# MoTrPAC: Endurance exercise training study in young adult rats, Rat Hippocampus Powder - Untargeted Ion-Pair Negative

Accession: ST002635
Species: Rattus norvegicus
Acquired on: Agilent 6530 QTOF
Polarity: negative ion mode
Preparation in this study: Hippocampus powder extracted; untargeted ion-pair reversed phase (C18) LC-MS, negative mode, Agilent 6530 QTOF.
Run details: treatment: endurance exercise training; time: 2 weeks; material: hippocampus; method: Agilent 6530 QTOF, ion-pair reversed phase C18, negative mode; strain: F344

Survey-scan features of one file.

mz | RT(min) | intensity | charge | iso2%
1032.588 | 15.31 | 2.0e3 | 1 | -
1117.564 | 15.31 | 1.3e3 | - | -
725.306 | 15.31 | 1.2e3 | - | -
480.309 | 15.32 | 4.3e3 | - | -
227.202 | 15.32 | 3.6e3 | - | -
722.535 | 15.32 | 3.2e3 | 1 | -
718.354 | 15.32 | 3.1e3 | 1 | -
1134.657 | 15.32 | 2.8e3 | 1 | 21
312.178 | 15.32 | 2.7e3 | - | -
630.377 | 15.32 | 2.2e3 | - | -
806.305 | 15.32 | 2.0e3 | 1 | -
970.137 | 15.32 | 1.9e3 | - | -
1131.679 | 15.32 | 1.8e3 | 1 | -
540.334 | 15.32 | 1.8e3 | 1 | -
351.221 | 15.32 | 1.7e3 | - | -
309.205 | 15.32 | 1.6e3 | - | -
605.479 | 15.32 | 1.1e3 | - | -
721.328 | 15.34 | 4.9e3 | 1 | -
484.365 | 15.34 | 1.7e3 | - | -
530.307 | 15.34 | 1.5e3 | - | -
894.256 | 15.34 | 1.5e3 | - | -
800.355 | 15.34 | 1.1e3 | - | -
1152.164 | 15.35 | 4.7e3 | 1 | 15
281.249 | 15.35 | 3.8e3 | 1 | -
724.302 | 15.35 | 3.3e3 | - | -
1045.668 | 15.35 | 1.9e3 | 1 | -
569.344 | 15.35 | 1.5e3 | - | -
1152.626 | 15.35 | 1.2e3 | - | -
1030.354 | 15.37 | 4.4e3 | 1 | 24
572.317 | 15.37 | 3.0e3 | - | -
1052.334 | 15.37 | 1.9e3 | 1 | -
1067.649 | 15.37 | 1.6e3 | 1 | -
624.318 | 15.37 | 1.5e3 | 1 | -
485.282 | 15.37 | 1.4e3 | - | -
806.499 | 15.37 | 1.4e3 | - | -
713.402 | 15.37 | 1.3e3 | - | -
608.355 | 15.37 | 1.1e3 | - | -
487.342 | 15.37 | 1.1e3 | - | -
389.309 | 15.39 | 2.9e3 | - | -
1058.606 | 15.39 | 2.2e3 | 1 | -
421.237 | 15.39 | 2.2e3 | - | -
699.383 | 15.39 | 1.3e3 | - | -
1143.582 | 15.39 | 1.1e3 | - | -
546.297 | 15.39 | 1.1e3 | - | -
973.627 | 15.40 | 3.4e3 | 1 | 19
733.226 | 15.40 | 2.8e3 | - | -
648.250 | 15.40 | 2.8e3 | - | -
818.203 | 15.40 | 1.3e3 | - | -
988.160 | 15.40 | 1.3e3 | - | -
568.356 | 15.40 | 1.2e3 | - | -
742.272 | 15.40 | 1.1e3 | - | -
683.388 | 15.40 | 1.1e3 | - | -
1163.648 | 15.42 | 4.4e3 | 1 | -
750.319 | 15.42 | 1.7e3 | 1 | -
999.643 | 15.42 | 1.6e3 | 1 | -
744.369 | 15.42 | 1.4e3 | - | -
1101.709 | 15.42 | 1.3e3 | - | -
495.300 | 15.42 | 1.1e3 | - | -
827.249 | 15.42 | 1.1e3 | - | -
1104.684 | 15.44 | 3.9e3 | 1 | 23
1189.661 | 15.44 | 2.5e3 | 1 | 25
747.343 | 15.44 | 1.7e3 | - | -
506.326 | 15.44 | 1.5e3 | - | -
566.351 | 15.44 | 1.3e3 | - | -
141.017 | 15.44 | 1.2e3 | - | -
1093.202 | 15.45 | 4.5e3 | 1 | 22
729.387 | 15.45 | 2.5e3 | - | -
253.217 | 15.45 | 2.2e3 | - | -
395.248 | 15.45 | 1.7e3 | - | -
667.359 | 15.45 | 1.5e3 | - | -
821.434 | 15.45 | 1.2e3 | - | -
822.570 | 15.47 | 4.2e3 | 1 | -
1178.179 | 15.47 | 3.4e3 | 1 | 21
511.305 | 15.47 | 2.5e3 | - | -
552.332 | 15.47 | 1.7e3 | 1 | -
576.218 | 15.47 | 1.4e3 | - | -
494.214 | 15.49 | 3.9e3 | - | -
677.455 | 15.49 | 3.7e3 | 1 | -
491.239 | 15.49 | 3.1e3 | - | -
497.187 | 15.49 | 2.6e3 | - | -
655.472 | 15.49 | 2.2e3 | 1 | -
933.558 | 15.49 | 1.6e3 | - | -
439.272 | 15.49 | 1.2e3 | - | -
854.254 | 15.50 | 2.6e3 | 1 | -
544.282 | 15.50 | 1.8e3 | - | -
984.150 | 15.50 | 1.6e3 | - | -
338.194 | 15.50 | 1.6e3 | - | -
678.398 | 15.50 | 1.2e3 | - | -
769.277 | 15.52 | 2.8e3 | 1 | -
681.372 | 15.52 | 2.0e3 | - | -
939.229 | 15.52 | 1.9e3 | - | -
681.322 | 15.52 | 1.8e3 | - | -
1024.208 | 15.52 | 1.4e3 | - | -
335.220 | 15.52 | 1.4e3 | - | -
653.455 | 15.54 | 4.2e3 | 1 | -
606.239 | 15.54 | 2.0e3 | - | -
725.324 | 15.54 | 1.4e3 | - | -
1109.186 | 15.54 | 1.2e3 | - | -
527.322 | 15.54 | 1.1e3 | - | -
521.261 | 15.55 | 2.6e3 | - | -
776.193 | 15.55 | 1.8e3 | - | -
691.216 | 15.55 | 1.5e3 | - | -
946.150 | 15.55 | 1.3e3 | - | -
483.300 | 15.55 | 1.3e3 | - | -
762.507 | 15.55 | 1.3e3 | - | -
861.170 | 15.55 | 1.2e3 | - | -
1031.124 | 15.55 | 1.2e3 | - | -
555.192 | 15.57 | 4.0e3 | - | -
558.260 | 15.57 | 3.9e3 | 1 | -
558.167 | 15.57 | 3.8e3 | - | -
799.411 | 15.57 | 3.5e3 | - | -
549.243 | 15.57 | 3.5e3 | - | -
1040.657 | 15.57 | 2.7e3 | 1 | -
640.168 | 15.57 | 1.7e3 | - | -
643.239 | 15.57 | 1.4e3 | - | -
926.539 | 15.57 | 1.1e3 | - | -
578.348 | 15.57 | 1.1e3 | - | -
737.488 | 15.59 | 5.1e3 | 1 | -
552.217 | 15.59 | 4.3e3 | 1 | -
485.144 | 15.59 | 4.3e3 | 1 | 48
796.436 | 15.59 | 3.7e3 | 1 | -
631.257 | 15.59 | 3.4e3 | - | -
793.459 | 15.59 | 2.3e3 | - | -
634.220 | 15.59 | 2.0e3 | - | -
637.195 | 15.59 | 1.9e3 | 1 | -
546.283 | 15.59 | 1.8e3 | - | -
1038.685 | 15.59 | 1.8e3 | - | -
1037.678 | 15.59 | 1.5e3 | - | -
883.544 | 15.59 | 1.4e3 | - | -
643.143 | 15.59 | 1.2e3 | - | -
886.193 | 15.60 | 1.4e3 | - | -
707.391 | 15.60 | 1.3e3 | - | -
801.214 | 15.60 | 1.2e3 | - | -
726.388 | 15.60 | 1.1e3 | - | -
555.287 | 15.60 | 1.1e3 | - | -
972.868 | 15.60 | 1.1e3 | - | -
390.311 | 15.60 | 1.1e3 | - | -
470.258 | 15.62 | 4.3e3 | 1 | -
609.279 | 15.62 | 3.5e3 | 1 | -
716.233 | 15.62 | 2.0e3 | - | -
520.314 | 15.62 | 1.4e3 | - | -
550.247 | 15.62 | 1.2e3 | - | -
541.327 | 15.62 | 1.2e3 | 1 | -
601.418 | 15.64 | 3.2e3 | 1 | -
788.519 | 15.64 | 2.7e3 | 1 | -
873.502 | 15.64 | 1.3e3 | 1 | -
1057.142 | 15.65 | 4.9e3 | 1 | 10
605.455 | 15.65 | 2.6e3 | 1 | -
629.282 | 15.65 | 2.1e3 | - | -
1117.544 | 15.65 | 1.5e3 | - | -
947.583 | 15.65 | 1.4e3 | 1 | -
1142.119 | 15.67 | 3.4e3 | 1 | -
571.337 | 15.67 | 3.1e3 | - | -
130.945 | 15.67 | 2.3e3 | - | -
361.236 | 15.67 | 2.2e3 | - | -
626.308 | 15.67 | 1.9e3 | - | -
568.357 | 15.67 | 1.8e3 | - | -
364.210 | 15.67 | 1.7e3 | - | -
925.603 | 15.67 | 1.7e3 | - | -
1032.565 | 15.67 | 1.4e3 | - | -
656.315 | 15.67 | 1.2e3 | - | -
446.214 | 15.67 | 1.1e3 | - | -
544.300 | 15.69 | 5.1e3 | 1 | -
564.365 | 15.69 | 1.3e3 | - | -
947.523 | 15.69 | 1.2e3 | - | -
998.168 | 15.69 | 1.2e3 | - | -
567.342 | 15.70 | 2.8e3 | - | -
634.338 | 15.70 | 2.5e3 | 1 | -
569.363 | 15.72 | 1.1e3 | - | -
660.349 | 15.74 | 1.3e3 | - | -
480.309 | 15.75 | 3.1e3 | 1 | 15
805.441 | 15.77 | 2.5e3 | - | -
543.342 | 15.79 | 2.7e3 | 1 | -
952.403 | 15.79 | 2.6e3 | 1 | -
540.367 | 15.79 | 1.9e3 | - | -
1095.215 | 15.79 | 1.1e3 | 1 | -
840.285 | 15.80 | 2.4e3 | - | -
755.308 | 15.80 | 1.7e3 | - | -
923.526 | 15.80 | 1.4e3 | - | -
732.620 | 15.80 | 1.1e3 | - | -
1062.018 | 15.82 | 2.1e3 | - | -
415.307 | 15.82 | 2.0e3 | - | -
465.317 | 15.82 | 1.9e3 | - | -
965.998 | 15.82 | 1.6e3 | - | -
906.012 | 15.84 | 1.3e3 | - | -
506.325 | 15.84 | 1.1e3 | - | -
301.218 | 15.87 | 1.9e3 | - | -
1032.367 | 15.87 | 1.9e3 | 1 | -
908.534 | 15.87 | 1.4e3 | 1 | -
898.508 | 15.87 | 1.1e3 | - | -
329.248 | 15.89 | 3.9e3 | 1 | -
569.358 | 15.89 | 2.6e3 | - | -
494.327 | 15.89 | 1.6e3 | - | -
566.384 | 15.89 | 1.4e3 | - | -
931.528 | 15.89 | 1.2e3 | 1 | -
905.516 | 15.89 | 1.2e3 | 1 | -
386.194 | 15.89 | 1.2e3 | - | -
897.492 | 15.89 | 1.1e3 | - | -
715.417 | 15.90 | 3.0e3 | 1 | -
596.356 | 15.90 | 2.6e3 | 1 | -
